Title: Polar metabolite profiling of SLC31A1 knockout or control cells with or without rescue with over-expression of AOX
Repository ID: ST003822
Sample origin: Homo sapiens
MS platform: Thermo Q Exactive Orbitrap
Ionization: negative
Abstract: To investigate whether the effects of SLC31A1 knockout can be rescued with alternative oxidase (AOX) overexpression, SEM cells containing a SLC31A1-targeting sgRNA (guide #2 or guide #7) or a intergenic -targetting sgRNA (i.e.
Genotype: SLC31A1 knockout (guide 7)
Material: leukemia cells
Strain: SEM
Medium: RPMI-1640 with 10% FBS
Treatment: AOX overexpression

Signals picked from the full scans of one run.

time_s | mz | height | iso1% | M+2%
544 | 678.143 | 1.9e5 | - | -
544 | 285.025 | 1.8e5 | - | -
544 | 437.084 | 1.7e5 | - | -
545 | 406.009 | 1.5e6 | - | -
545 | 573.032 | 7.1e5 | - | -
545 | 301.057 | 5.4e5 | - | -
545 | 98.967 | 4.7e5 | - | -
545 | 193.035 | 3.5e5 | - | -
545 | 110.025 | 3.4e5 | - | -
545 | 381.069 | 2.9e5 | - | -
545 | 273.073 | 2.7e5 | - | -
545 | 255.062 | 2.4e5 | - | -
545 | 291.072 | 2.4e5 | - | -
545 | 663.107 | 2.2e5 | - | -
545 | 431.065 | 2.1e5 | - | -
545 | 229.036 | 1.9e5 | - | -
545 | 397.965 | 1.5e5 | - | -
545 | 288.045 | 1.4e5 | - | -
545 | 386.113 | 1.3e5 | - | -
547 | 135.056 | 5.9e5 | - | -
547 | 139.023 | 4.7e5 | - | -
547 | 178.992 | 3.7e5 | - | -
547 | 309.019 | 3.5e5 | 12 | -
547 | 175.075 | 3.3e5 | - | -
547 | 431.097 | 2.7e5 | - | -
547 | 153.019 | 2.6e5 | - | -
547 | 246.024 | 1.8e5 | - | -
547 | 408.116 | 1.7e5 | - | -
547 | 411.080 | 1.7e5 | - | -
547 | 360.027 | 1.3e5 | - | -
547 | 551.067 | 1.3e5 | - | -
548 | 327.048 | 4.4e5 | - | -
548 | 165.067 | 7.8e5 | - | -
548 | 197.007 | 6.3e5 | - | -
548 | 396.999 | 4.9e5 | 13 | -
548 | 287.041 | 4.8e5 | - | -
548 | 188.056 | 4.4e5 | - | -
548 | 161.046 | 4.2e5 | - | -
548 | 259.046 | 4.0e5 | - | -
548 | 322.050 | 3.2e5 | - | -
